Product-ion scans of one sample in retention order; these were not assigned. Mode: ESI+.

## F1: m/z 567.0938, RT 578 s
medium (15-50%): 565.4357,173.1537. tall (above 50% of base peak): 567.0862,563.0618,562.7301,561.7435,561.4048,561.0771,559.7582,559.4273.

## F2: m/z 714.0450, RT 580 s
short (below 15%): 356.7791,327.7589,299.2461,233.1741,115.1112. medium (15-50%): 298.7396,269.7191,231.1962. tall (above 50% of base peak): 714.0380,173.1540.

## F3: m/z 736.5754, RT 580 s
short (below 15%): 734.5259,733.0150,728.5636,231.1956,173.1526,117.0909,115.0736. medium (15-50%): 734.0186,733.5225. tall (above 50% of base peak): 736.5673.

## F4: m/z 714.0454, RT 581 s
short (below 15%): 291.2163,233.1743. medium (15-50%): 356.7798,298.7401,269.7185,231.1940,117.0894,115.1116. tall (above 50% of base peak): 714.0388,173.1524.

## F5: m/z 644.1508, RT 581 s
medium (15-50%): 638.8054,638.4642,637.4879,636.8143,233.1733,173.1528,117.0900. tall (above 50% of base peak): 644.1430,642.4878,637.1498.

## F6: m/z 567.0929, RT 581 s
medium (15-50%): 565.4319,561.7466,561.4107,559.7605,559.4257,243.1740,233.1734,173.1524. tall (above 50% of base peak): 567.0867,561.0756.

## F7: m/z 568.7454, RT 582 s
medium (15-50%): 562.7339,561.7430,561.0756,559.7606,272.1944,173.1524. tall (above 50% of base peak): 568.7406,567.0867,566.7502,561.4166.

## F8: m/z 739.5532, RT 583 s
short (below 15%): 736.9962,736.5012,233.1730,173.1523,115.1113. medium (15-50%): 739.5488,735.9989. tall (above 50% of base peak): 737.5710,737.0696,736.5670.

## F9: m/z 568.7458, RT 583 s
medium (15-50%): 563.0632,562.7285,561.7441,233.1739,115.1102. tall (above 50% of base peak): 568.7383,567.0858,566.7542,561.4124,561.0790.

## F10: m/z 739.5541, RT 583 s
short (below 15%): 737.0011,736.5082,735.4924,173.1526,115.1120. medium (15-50%): 739.5486,737.5714,735.9958. tall (above 50% of base peak): 737.0706,736.5684.

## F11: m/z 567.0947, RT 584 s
medium (15-50%): 565.4360,561.7495,561.4106,561.0743,560.1010,559.7582,559.4272,173.1528,117.0899. tall (above 50% of base peak): 567.0881.

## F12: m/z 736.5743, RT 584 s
short (below 15%): 735.0162,734.5213,734.0200,733.0173,174.1565,173.1533,117.0910,115.1112. medium (15-50%): 733.5195. tall (above 50% of base peak): 736.5681.

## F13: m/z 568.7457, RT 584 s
medium (15-50%): 562.7300,561.7466,561.4117,561.0784,243.1732,233.1716,173.1533. tall (above 50% of base peak): 568.7399,567.0868,566.7519.

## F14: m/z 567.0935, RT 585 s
medium (15-50%): 565.4357,561.7468,559.4297,214.1534,173.1526,117.0895,115.1092. tall (above 50% of base peak): 567.0912,561.4139,561.0811.

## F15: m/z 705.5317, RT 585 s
medium (15-50%): 705.5280,581.4222,523.3832,365.1354,291.2129,233.1704,231.1943,159.1371,115.1122. tall (above 50% of base peak): 173.1515.

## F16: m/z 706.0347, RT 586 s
medium (15-50%): 702.8319,366.1301,365.1356,349.2554,291.2151,233.1737,232.1937,117.0893. tall (above 50% of base peak): 231.1958,173.1523.

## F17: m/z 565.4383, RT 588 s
medium (15-50%): 563.0672,561.7489,560.0916,559.7564,559.4220,301.2158,233.1723,173.1528. tall (above 50% of base peak): 561.4124,561.0789.

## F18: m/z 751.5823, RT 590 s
short (below 15%): 743.5760,724.8394,711.3754,231.1954,175.1304,115.1099. medium (15-50%): 750.0486,749.5637,705.5146. tall (above 50% of base peak): 751.5728.

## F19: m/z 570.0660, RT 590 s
medium (15-50%): 570.0577,567.4209,567.0860,566.7520,563.0627,562.7292,561.7477,561.0819,214.1564. tall (above 50% of base peak): 568.4054.

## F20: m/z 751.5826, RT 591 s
short (below 15%): 743.5587,709.3732,580.3815,298.7563,233.1699,231.1970,176.1377,173.1570,115.1118. tall (above 50% of base peak): 751.5731.

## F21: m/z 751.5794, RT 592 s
short (below 15%): 749.5707,747.5279,429.2745,289.2390,233.1738,231.1950,173.1518,115.1117. medium (15-50%): 117.0900. tall (above 50% of base peak): 751.5732.

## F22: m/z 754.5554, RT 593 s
short (below 15%): 743.0530,270.2182,233.1719,231.1959,117.0888. medium (15-50%): 173.1527. tall (above 50% of base peak): 754.5494,752.5753,752.0741,751.5729.

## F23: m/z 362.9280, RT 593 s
medium (15-50%): 301.1150,276.8669,243.1061,241.1170,226.9566,164.0782,151.0940,129.9860. tall (above 50% of base peak): 163.0736.

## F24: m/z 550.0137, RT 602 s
medium (15-50%): 539.5056,539.0107,537.5084,529.5034,527.9992,527.4941,508.9804,115.9618. tall (above 50% of base peak): 538.5053,526.9971.

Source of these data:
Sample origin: Homo sapiens
MS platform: maXis
Run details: material: skin swab
Title: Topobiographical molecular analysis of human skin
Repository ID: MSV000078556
